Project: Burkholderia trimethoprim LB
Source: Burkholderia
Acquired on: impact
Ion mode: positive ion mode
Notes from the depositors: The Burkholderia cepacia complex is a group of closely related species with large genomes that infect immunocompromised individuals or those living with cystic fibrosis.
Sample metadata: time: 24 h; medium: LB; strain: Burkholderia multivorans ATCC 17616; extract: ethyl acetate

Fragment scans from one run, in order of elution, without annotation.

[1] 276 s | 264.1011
91.053/58
120.080/91
182.049/146
217.074/323
218.079/123
219.090/154
262.097/1000
264.101/428

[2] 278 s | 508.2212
264.101/373
267.110/1000
268.114/40

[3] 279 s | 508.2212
264.101/354
267.109/1000
268.113/40

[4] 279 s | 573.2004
283.074/813
284.078/115
301.086/717
302.087/102
319.096/327
320.098/42
329.081/1000
330.083/178
347.092/352
527.196/63

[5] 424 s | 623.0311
331.951/280
393.970/371
540.006/761
623.031/1000

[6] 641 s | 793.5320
379.329/1000
380.332/224
437.194/641
438.198/159

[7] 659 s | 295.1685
81.069/65
83.086/42
95.085/110
252.269/1000

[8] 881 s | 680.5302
231.143/97
350.258/494
350.759/206
351.260/59
353.265/1000
354.269/152
515.396/208
515.897/129
516.398/47

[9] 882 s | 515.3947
85.100/61
95.085/60
112.028/290
131.001/139
223.049/264
231.143/487
295.194/230
313.206/134
331.215/77
350.257/1000
350.760/404
351.262/81
387.242/215
515.395/357

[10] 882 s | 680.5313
231.143/74
350.258/474
350.760/198
351.260/51
353.266/1000
354.270/146
515.396/198
515.897/125
516.399/53

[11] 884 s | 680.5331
231.142/88
350.258/484
350.760/212
351.260/55
353.266/1000
354.269/158
515.396/212
515.897/135
516.399/50

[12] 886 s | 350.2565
112.028/201
131.001/871
295.195/378
313.205/238
350.257/1000

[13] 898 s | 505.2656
123.116/67
124.111/247
136.052/1000
137.055/52
138.049/138
162.067/42
505.267/313

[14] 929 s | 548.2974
111.043/44
119.085/1000
120.088/65
133.064/127
263.128/113
531.276/177
532.279/56

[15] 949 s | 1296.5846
637.307/67
659.288/1000
660.291/342
661.294/69
977.437/115
977.938/113
978.441/73
1293.087/69
1293.588/73
1294.101/62
1294.596/48
1296.591/383

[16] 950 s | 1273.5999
581.243/151
582.246/46
637.305/1000
638.308/358
639.310/67
1273.601/548

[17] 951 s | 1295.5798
637.305/81
638.307/41
659.286/1000
660.289/331
661.291/63
977.435/143
977.936/157
978.436/80
1293.087/56
1293.597/70
1295.584/514

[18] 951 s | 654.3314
147.116/93
239.047/46
337.024/331
393.086/362
394.089/59
469.119/49
525.182/237
526.184/81
581.241/398
582.244/129
637.303/1000
638.308/463

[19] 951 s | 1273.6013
581.242/135
582.242/41
637.304/1000
638.308/337
639.309/63
1273.601/645

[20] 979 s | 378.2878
85.101/115
95.085/109
112.027/201
131.001/420
149.012/110
223.049/127
267.270/144
323.225/421
341.238/286
341.306/213
378.288/1000

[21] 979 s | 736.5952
378.290/334
378.792/157
379.293/41
381.298/1000
382.301/179
557.444/150
557.945/125
558.447/50

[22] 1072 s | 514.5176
81.069/58
95.085/75
109.101/54
478.498/134
496.508/76
514.519/1000

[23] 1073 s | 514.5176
81.069/67
83.086/41
95.085/89
109.101/42
460.487/59
478.499/109
496.511/108
514.520/1000

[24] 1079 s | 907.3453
119.085/15
907.348/1000

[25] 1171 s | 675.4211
119.086/26
675.423/1000

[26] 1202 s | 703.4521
563.503/40
703.453/1000

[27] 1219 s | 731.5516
137.068/93
183.075/49
419.289/740
420.293/194
731.556/1000

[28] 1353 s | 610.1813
73.046/1000
147.065/474
149.044/350
221.085/688
239.095/234
267.000/612
267.999/173
281.052/495
285.010/421
299.062/329
355.070/990
356.069/311
357.068/166
610.184/675

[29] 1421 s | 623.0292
393.969/495
475.996/389
477.988/422
540.007/686
558.015/315
623.033/1000

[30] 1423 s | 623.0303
393.969/372
477.988/338
540.007/966
623.028/1000
